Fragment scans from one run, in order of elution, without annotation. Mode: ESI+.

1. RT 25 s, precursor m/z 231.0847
dominant [> 40 %]	231.0831
intermediate [10–40 %]	215.1076
minor [≤ 10 %]	162.9657 100.1133 139.0606 213.0358 208.9675 214.1526 173.0228 204.1257

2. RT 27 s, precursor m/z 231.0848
dominant [> 40 %]	231.0851
intermediate [10–40 %]	86.0960
minor [≤ 10 %]	191.1420 83.0833 228.8493 114.0630 149.0955 223.0108 135.0959 170.0395

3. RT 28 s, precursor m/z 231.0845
dominant [> 40 %]	231.0835
intermediate [10–40 %]	184.9645 202.0908 214.1449 214.1150
minor [≤ 10 %]	83.0506 221.0474 152.0718 180.0662 97.0296

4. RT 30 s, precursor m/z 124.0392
dominant [> 40 %]	124.0402
intermediate [10–40 %]	123.0423 124.0788

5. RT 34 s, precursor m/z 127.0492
dominant [> 40 %]	84.9609 127.0502
intermediate [10–40 %]	102.9702 116.9657 110.0081 78.9964
minor [≤ 10 %]	84.0360

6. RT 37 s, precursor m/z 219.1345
dominant [> 40 %]	219.1321
intermediate [10–40 %]	173.1263 84.9618 200.0893 86.0956 146.0157 154.1245 200.1333 92.0472 177.0703

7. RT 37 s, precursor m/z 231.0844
dominant [> 40 %]	231.0821
intermediate [10–40 %]	214.1452 101.0641 169.9980 216.0943 157.1382 195.0898 162.9734 185.0638 176.0707

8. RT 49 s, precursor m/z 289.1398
dominant [> 40 %]	289.1417
intermediate [10–40 %]	253.0953 189.1055
minor [≤ 10 %]	175.0848 271.1192 217.0589 235.0980 192.9813 202.9670 133.0744

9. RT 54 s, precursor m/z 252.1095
dominant [> 40 %]	136.0617 252.1060
intermediate [10–40 %]	137.0490 89.9174 191.0977
minor [≤ 10 %]	139.0571 152.0578 188.0707 236.1829 117.0613

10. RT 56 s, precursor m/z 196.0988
dominant [> 40 %]	196.0975 173.9859
intermediate [10–40 %]	155.9763 132.9569 96.0411
minor [≤ 10 %]	111.9804 104.1162 142.9571 129.1086 123.0908

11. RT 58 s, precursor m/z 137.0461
dominant [> 40 %]	137.0464
intermediate [10–40 %]	119.0368

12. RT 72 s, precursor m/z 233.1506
dominant [> 40 %]	233.1515 214.1439
intermediate [10–40 %]	215.1417 132.1026 187.1388 100.1108 115.0631 176.0207 149.0126 192.0363

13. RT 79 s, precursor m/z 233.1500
dominant [> 40 %]	233.1483 214.1447
intermediate [10–40 %]	215.1437 132.1039 187.1428 131.9743
minor [≤ 10 %]	132.0674 197.0186 169.1349 192.9793

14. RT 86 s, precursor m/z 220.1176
dominant [> 40 %]	220.1154
intermediate [10–40 %]	184.0943 132.0427 173.1280 94.0691 203.1062 195.0138
minor [≤ 10 %]	193.0381 201.1227 174.0521

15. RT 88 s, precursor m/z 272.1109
dominant [> 40 %]	272.1140
intermediate [10–40 %]	207.1156
minor [≤ 10 %]	171.1148 110.0698 210.0447 165.0518 114.0571 127.0386 116.0599 111.0581

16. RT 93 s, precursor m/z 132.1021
dominant [> 40 %]	86.0958 132.1007

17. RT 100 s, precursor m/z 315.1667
dominant [> 40 %]	114.0672 315.1663
intermediate [10–40 %]	166.0601 116.0698 186.0900 182.0882 313.1180 111.0798 313.1730 139.0513

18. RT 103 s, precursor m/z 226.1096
dominant [> 40 %]	226.1094
intermediate [10–40 %]	126.0565 136.0745 179.0844 182.0939 166.0911 208.1000
minor [≤ 10 %]	83.0488 120.0745 175.1159

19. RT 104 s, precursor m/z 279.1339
dominant [> 40 %]	279.1319
intermediate [10–40 %]	136.0762 260.1469 217.0978 116.0723 185.1120 166.0868 221.0946 120.0776 86.0954

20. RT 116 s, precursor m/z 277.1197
dominant [> 40 %]	277.1161
intermediate [10–40 %]	114.0662 275.2061 132.0800 147.0663 232.0999 168.0831 86.0937 146.0556 188.0746

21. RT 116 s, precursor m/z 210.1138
dominant [> 40 %]	210.1141
intermediate [10–40 %]	136.0747 96.0435
minor [≤ 10 %]	150.0783 191.0614 122.0248 122.0924 119.0829 168.1009 203.0379

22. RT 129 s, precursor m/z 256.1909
dominant [> 40 %]	256.1887
intermediate [10–40 %]	238.1825 235.1184 120.0827 192.0644 151.0542 224.0652 219.1502 180.1025 210.0785

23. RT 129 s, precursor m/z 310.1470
dominant [> 40 %]	310.1473
intermediate [10–40 %]	146.0280
minor [≤ 10 %]	293.1517 156.0692 308.1655 162.0572 120.0747 177.0585 265.0821 86.0953

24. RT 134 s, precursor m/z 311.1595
dominant [> 40 %]	311.1594 309.1830
intermediate [10–40 %]	278.0990 253.1181 309.1410 236.0952 110.0695 179.0866 176.0651
minor [≤ 10 %]	192.0652

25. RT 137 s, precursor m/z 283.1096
dominant [> 40 %]	188.0741 283.1058 146.0605
intermediate [10–40 %]	281.1741 118.0669 136.0820 268.1212 263.1141 144.0835 147.1108

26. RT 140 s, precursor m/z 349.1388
dominant [> 40 %]	331.1271 349.1378 254.0832 347.1729 143.0796 271.1082
intermediate [10–40 %]	347.2176 347.1250 86.0961 263.1425

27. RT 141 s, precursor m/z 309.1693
dominant [> 40 %]	309.1702
intermediate [10–40 %]	307.1728 86.0967 112.0857 307.1155 95.0839 93.0704 177.0573 152.0834
minor [≤ 10 %]	262.1629

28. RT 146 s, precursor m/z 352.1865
dominant [> 40 %]	159.1139 187.1079 350.2009 150.0548 86.0948 120.0803 281.1292 352.1908 279.1111 188.1142

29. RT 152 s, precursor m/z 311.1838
dominant [> 40 %]	311.1805
intermediate [10–40 %]	309.1829 293.1494 114.0652 309.1225
minor [≤ 10 %]	199.1570 294.0755 222.1389 221.1239 265.1934

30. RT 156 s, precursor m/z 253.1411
dominant [> 40 %]	253.1429
minor [≤ 10 %]	235.1087 209.0809 232.0628 220.1073 188.1450 137.0948 211.0093 173.1361 220.1432

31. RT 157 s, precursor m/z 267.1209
dominant [> 40 %]	267.1211
intermediate [10–40 %]	265.1014
minor [≤ 10 %]	162.0551 95.0881 84.0822 147.0714 121.0806 211.1427 174.1330 239.0586

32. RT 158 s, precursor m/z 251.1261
dominant [> 40 %]	251.1258
intermediate [10–40 %]	233.1514
minor [≤ 10 %]	154.0628 231.0540 123.0596 189.0265 206.0621 243.0789 245.9605 190.1231

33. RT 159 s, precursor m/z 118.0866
dominant [> 40 %]	118.0868
minor [≤ 10 %]	94.9459

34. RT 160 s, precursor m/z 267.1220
dominant [> 40 %]	267.1200
intermediate [10–40 %]	252.1376
minor [≤ 10 %]	148.0476 118.0882 193.1689 198.1580 175.0478 85.0640 232.1221 233.0499

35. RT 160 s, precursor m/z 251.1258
dominant [> 40 %]	251.1289
intermediate [10–40 %]	229.1140 233.1175 192.0799 241.1417 223.1328 240.1476 213.0514
minor [≤ 10 %]	153.0473 236.0662

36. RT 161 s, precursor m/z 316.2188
dominant [> 40 %]	185.1288 316.2175 157.1353 159.0910 314.2050 86.0969 144.0840 132.0799
intermediate [10–40 %]	84.0798 130.0862

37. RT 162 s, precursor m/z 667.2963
dominant [> 40 %]	667.2922
intermediate [10–40 %]	164.0719 313.1168 182.0860 206.0804 172.0408 204.0638 136.0779 140.0745 635.2848

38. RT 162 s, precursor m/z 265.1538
dominant [> 40 %]	265.1515 100.0751
intermediate [10–40 %]	246.0699 244.1595 147.0445 140.1420 149.0760 186.1281 232.1256 130.0613

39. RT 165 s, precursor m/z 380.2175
dominant [> 40 %]	187.1430 215.1412 380.2157 378.1776
intermediate [10–40 %]	120.0435 378.2078 216.1462 101.0700 171.0267 130.0594

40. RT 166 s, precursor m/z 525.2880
dominant [> 40 %]	525.2897
minor [≤ 10 %]	120.0802 86.0952 235.1108 311.0929 522.2524 519.2505 257.0871 523.1995 217.0895

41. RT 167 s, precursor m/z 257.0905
dominant [> 40 %]	257.0920
intermediate [10–40 %]	239.1695 144.1023 251.0639
minor [≤ 10 %]	131.0770 252.0562 86.0974 168.0814 195.1069 211.0905

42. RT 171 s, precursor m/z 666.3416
dominant [> 40 %]	666.3407
intermediate [10–40 %]	518.3003 460.1949 195.0399 166.0861 466.7593 237.1312 246.1195 357.1703 466.2039

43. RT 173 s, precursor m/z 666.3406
dominant [> 40 %]	666.3403
intermediate [10–40 %]	244.1255 518.2964 663.3093 663.3444 86.0959 504.2869 663.1909 519.3030 535.1906

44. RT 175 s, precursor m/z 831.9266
dominant [> 40 %]	831.9255
intermediate [10–40 %]	470.2302 500.1440 609.2918 141.1029 86.0947 155.1187 324.2060
minor [≤ 10 %]	313.1556 242.1389

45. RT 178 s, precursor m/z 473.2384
dominant [> 40 %]	473.2393
intermediate [10–40 %]	255.1020 315.1245
minor [≤ 10 %]	471.1970 297.1079 256.1001 114.1011 159.0925 333.1492 298.1123

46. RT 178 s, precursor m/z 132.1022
dominant [> 40 %]	86.0960 132.1039
intermediate [10–40 %]	103.0538 125.0788

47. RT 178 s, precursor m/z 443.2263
dominant [> 40 %]	443.2289
intermediate [10–40 %]	114.0983 225.0904 425.2131 384.1877
minor [≤ 10 %]	233.1497 426.1926 229.1556 441.1572 131.1304

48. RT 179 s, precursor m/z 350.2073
dominant [> 40 %]	185.1277
intermediate [10–40 %]	166.0853 285.1868 86.0982 348.2140 281.2935 201.1293 271.1733 334.2120 348.1203

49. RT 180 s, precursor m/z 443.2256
dominant [> 40 %]	225.0942 229.1590 215.1425 425.2059 441.2870
intermediate [10–40 %]	225.1282 142.0863 118.0885 287.1225 186.0952

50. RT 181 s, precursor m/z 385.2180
dominant [> 40 %]	385.2231
intermediate [10–40 %]	383.2007 383.1518 367.1140 366.2026 365.1948 378.7367 125.0637 105.0748 237.1293

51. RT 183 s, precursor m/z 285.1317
dominant [> 40 %]	285.1293
intermediate [10–40 %]	283.2015 135.1188 274.1093 123.0838 279.1488 184.0477 152.0728 163.0802 181.1694

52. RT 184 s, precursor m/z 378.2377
dominant [> 40 %]	213.1594 86.0952 185.1656 120.0813 378.2344 200.1325 376.2136 219.1504 359.2153
intermediate [10–40 %]	359.1498

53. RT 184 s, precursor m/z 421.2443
dominant [> 40 %]	279.1306
intermediate [10–40 %]	315.1632 213.1610 351.1972 323.2025 185.1669 86.0974 252.1406 157.1052 315.6707

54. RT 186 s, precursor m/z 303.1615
dominant [> 40 %]	133.0660
intermediate [10–40 %]	173.0976 239.1044 180.1022 267.1391 121.0664 147.0819 84.0812 137.0972
minor [≤ 10 %]	191.1085

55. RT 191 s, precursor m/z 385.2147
dominant [> 40 %]	180.1016 385.2182 303.1672 124.0781
intermediate [10–40 %]	304.1755 383.2132 132.0995 147.1143 362.1234 224.1534

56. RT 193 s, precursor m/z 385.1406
dominant [> 40 %]	303.1690 180.1026 383.2012
intermediate [10–40 %]	124.0748 383.2570 257.1891 86.0973 244.1429 181.1023 116.0700

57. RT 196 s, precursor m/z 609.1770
dominant [> 40 %]	301.0714
intermediate [10–40 %]	302.0772 463.1242 286.0445 609.1765 258.0529
minor [≤ 10 %]	606.2837 562.2272 156.0770 329.1166

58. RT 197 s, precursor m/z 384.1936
dominant [> 40 %]	384.1899 338.1947 180.1026
intermediate [10–40 %]	382.2281 303.1706 336.1824 382.2626 169.8893 86.0987 255.1065

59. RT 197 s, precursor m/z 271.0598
dominant [> 40 %]	271.0609
intermediate [10–40 %]	269.1360 153.1246 117.0720 201.0553 252.1538 168.0786
minor [≤ 10 %]	253.1872 86.0610 177.1337

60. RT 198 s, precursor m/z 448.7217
dominant [> 40 %]	201.1241 173.1265 166.0862 120.0807
intermediate [10–40 %]	139.0770 447.1591 429.2328 446.2280 431.7103 440.2065

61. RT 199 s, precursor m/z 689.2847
dominant [> 40 %]	689.2825
intermediate [10–40 %]	344.1675 343.1664 565.3024 345.1720 687.2737
minor [≤ 10 %]	469.2479 528.3447 686.3986 687.3713

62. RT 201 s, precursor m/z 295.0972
dominant [> 40 %]	295.0954
intermediate [10–40 %]	267.0988
minor [≤ 10 %]	120.0798 277.0921 221.1028 280.1451 225.0850 293.2083 120.0653 249.0814

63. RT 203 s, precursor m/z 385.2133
dominant [> 40 %]	385.2162 205.1347
intermediate [10–40 %]	383.2066 220.1331 237.1555 121.0672 109.0667 155.1058 347.1941 354.1499

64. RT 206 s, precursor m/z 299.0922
dominant [> 40 %]	130.0665 299.0890 107.0497
intermediate [10–40 %]	281.0781 297.1609 253.0823
minor [≤ 10 %]	207.0779 193.0509 177.0557 205.0500

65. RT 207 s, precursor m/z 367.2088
dominant [> 40 %]	367.2063
intermediate [10–40 %]	365.1947 331.1834 267.1754 349.1958 331.2135 175.1187 215.1425 173.0951 161.1326

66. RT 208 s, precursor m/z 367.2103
dominant [> 40 %]	367.2077
intermediate [10–40 %]	365.1926 285.1866 365.6928 84.0812 331.1903 239.0881 348.1336 271.1115 110.0747

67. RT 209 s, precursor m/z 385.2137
dominant [> 40 %]	385.2152 220.1333
intermediate [10–40 %]	237.1613 383.2060 121.0623 149.0600
minor [≤ 10 %]	383.2883 199.1159 221.1292 135.1168

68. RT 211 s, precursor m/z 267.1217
dominant [> 40 %]	267.1197
intermediate [10–40 %]	252.1334 250.1481 148.0874 154.1211 188.0331
minor [≤ 10 %]	208.0676 177.0556 205.1177 231.0874

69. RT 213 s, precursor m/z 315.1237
dominant [> 40 %]	315.1251 297.1122 149.0614
intermediate [10–40 %]	133.0624 161.0574 107.0483 123.0449 93.0682 279.1000 175.0755

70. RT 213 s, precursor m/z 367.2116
dominant [> 40 %]	367.2095
intermediate [10–40 %]	351.2167 365.1909
minor [≤ 10 %]	116.0743 84.0817 106.0542 214.0896 219.0866 305.1450 333.2076

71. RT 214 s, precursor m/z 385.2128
dominant [> 40 %]	385.2155 220.1332 237.1604
intermediate [10–40 %]	149.0616 383.2719 383.2076 149.0908 153.0904 369.2127
minor [≤ 10 %]	171.1059

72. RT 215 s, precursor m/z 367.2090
dominant [> 40 %]	367.2099
intermediate [10–40 %]	365.2298
minor [≤ 10 %]	196.0596 348.1365 365.6913 286.1499 120.0806 264.1700 285.1803 357.1263

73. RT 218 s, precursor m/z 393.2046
dominant [> 40 %]	132.0853 213.1237 391.2222 130.0619
intermediate [10–40 %]	273.1499 335.6767 387.2008 84.0812 227.1433 391.1815

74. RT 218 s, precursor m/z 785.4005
dominant [> 40 %]	785.3971 573.2854
intermediate [10–40 %]	387.2034 132.0851 213.1240 288.1450 149.0633 783.3814 137.0592
minor [≤ 10 %]	260.1373

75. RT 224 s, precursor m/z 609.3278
dominant [> 40 %]	466.2343 591.3222 609.3235 359.1626 467.2387
intermediate [10–40 %]	331.1633 332.1765 468.2507 271.1463 592.3184

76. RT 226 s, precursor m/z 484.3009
dominant [> 40 %]	484.3051
intermediate [10–40 %]	86.0965 385.2360 482.2706 482.1644 95.0840 481.3094
minor [≤ 10 %]	424.1995 135.1140 156.0843

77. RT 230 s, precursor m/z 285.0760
dominant [> 40 %]	285.0728
intermediate [10–40 %]	223.1299 196.0492 109.1037 107.0836 125.0642 247.2516 283.1623 275.7066 221.1509

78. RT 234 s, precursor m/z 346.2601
dominant [> 40 %]	346.2562
intermediate [10–40 %]	293.2177 344.2488 329.2288 147.1074 163.0898 291.1953 344.1609 217.0985 218.1138

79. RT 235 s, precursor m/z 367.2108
dominant [> 40 %]	367.2090
intermediate [10–40 %]	329.1189 231.1470 347.1483 365.1868 347.2490 331.2393 347.1828 331.1379 208.0965

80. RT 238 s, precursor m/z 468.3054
dominant [> 40 %]	468.3041 156.0726
intermediate [10–40 %]	466.2878 347.1560 303.1665 132.1038 183.1147 180.1015 84.0816 308.1242

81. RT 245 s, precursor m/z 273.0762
dominant [> 40 %]	273.0725
intermediate [10–40 %]	95.0474 121.0646 240.1497 250.1772 123.0485 245.1219 166.9949 174.0458 105.9680

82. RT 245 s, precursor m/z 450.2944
dominant [> 40 %]	450.2957
intermediate [10–40 %]	110.0716 448.2925 147.1136 314.2194 136.0589 112.0856 139.0502 156.0781 408.8534

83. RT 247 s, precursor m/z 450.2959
dominant [> 40 %]	450.2967
intermediate [10–40 %]	156.0789
minor [≤ 10 %]	448.2760 404.2995 407.1900 135.0528 423.9945 173.1930 243.1860 404.2518

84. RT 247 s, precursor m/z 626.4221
dominant [> 40 %]	626.4254
intermediate [10–40 %]	298.2136 216.1339
minor [≤ 10 %]	623.3776 605.2530 197.1273 199.1813 495.3291 185.0829 227.1760

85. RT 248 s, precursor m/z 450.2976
dominant [> 40 %]	450.2979
intermediate [10–40 %]	404.2938 448.2496
minor [≤ 10 %]	448.2797 110.0731 430.2690 448.1776 198.1212 267.1753 295.0900

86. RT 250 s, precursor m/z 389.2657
dominant [> 40 %]	371.2581 353.2487 389.2665
intermediate [10–40 %]	351.2341 335.2322 245.1536 175.1109 131.0870 359.1880 249.1610

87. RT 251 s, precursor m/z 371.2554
dominant [> 40 %]	371.2600 353.1666 353.2493 369.2238 354.1822 354.2621
intermediate [10–40 %]	369.1711 195.1174 369.2738 260.1886

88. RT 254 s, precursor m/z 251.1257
dominant [> 40 %]	251.1270
intermediate [10–40 %]	222.0796
minor [≤ 10 %]	178.0946 188.1555 231.0987 197.1008 137.0589 235.1590 170.1208 91.0548

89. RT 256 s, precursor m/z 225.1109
dominant [> 40 %]	225.1114
intermediate [10–40 %]	136.9292 156.0749 139.0049 181.0679
minor [≤ 10 %]	214.1056 159.9757 177.9792 216.1813 219.1493

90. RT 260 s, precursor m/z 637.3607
dominant [> 40 %]	387.1891 466.2351 635.3453 637.3677 465.2242 589.3028 591.3272 359.1630
intermediate [10–40 %]	513.2813 299.1398

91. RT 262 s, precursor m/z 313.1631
dominant [> 40 %]	313.1657
intermediate [10–40 %]	285.1010 297.7373 119.0852 221.0707 270.1475 303.0723 174.0082 272.0312 214.0801

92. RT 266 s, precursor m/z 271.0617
dominant [> 40 %]	271.0623
intermediate [10–40 %]	197.0605 222.1163 263.1321
minor [≤ 10 %]	247.0144 166.0477 252.1918 93.0707 137.0963 144.0425

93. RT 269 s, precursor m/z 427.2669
dominant [> 40 %]	427.2657 425.2489
intermediate [10–40 %]	105.0731 335.0801 145.0234 311.2187 411.2902 419.2075 345.3007 405.0433

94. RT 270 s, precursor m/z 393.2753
dominant [> 40 %]	393.2719
intermediate [10–40 %]	391.2625 375.2590 337.2533 391.2128 272.2003 165.0715 391.3246 171.0993 375.2201

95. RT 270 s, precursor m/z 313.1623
dominant [> 40 %]	313.1621
intermediate [10–40 %]	311.1432 135.1159 275.2050 288.7159 281.1086 275.1680
minor [≤ 10 %]	282.1820 133.1003 79.0542

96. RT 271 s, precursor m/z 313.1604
dominant [> 40 %]	313.1598
intermediate [10–40 %]	193.0509 128.1087 123.1173 311.1418 232.1211 293.2304 311.2984 215.1208 129.0845

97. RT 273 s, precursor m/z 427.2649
dominant [> 40 %]	427.2678 425.2567
intermediate [10–40 %]	371.2545 389.2687 353.2507 372.2519 225.1196 114.0631 407.2922 416.7012

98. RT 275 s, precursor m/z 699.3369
dominant [> 40 %]	699.3389
intermediate [10–40 %]	120.0792 129.1005 166.0875 339.2255 374.1830 437.7399 121.0822 347.0153 341.2219

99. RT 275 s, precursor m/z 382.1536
dominant [> 40 %]	182.0515 382.1523 250.1114
intermediate [10–40 %]	194.0482 134.0506 380.2481 319.2013 363.1607 303.1558 251.1119

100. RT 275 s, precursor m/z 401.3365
dominant [> 40 %]	401.3352
intermediate [10–40 %]	383.3295 366.3009 384.2900 399.1699 146.0668 153.0970 379.1876 293.2173 173.1159

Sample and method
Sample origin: Mus musculus
MS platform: maXis
Sample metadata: antibiotics: none; treatment: normal chow diet; time: 5 months; health: FVB none; method: reverse phase C18, ESI positive, maXis Impact HD; extract: ethanol-water (9:1); material: feces; strain: FVB
Study: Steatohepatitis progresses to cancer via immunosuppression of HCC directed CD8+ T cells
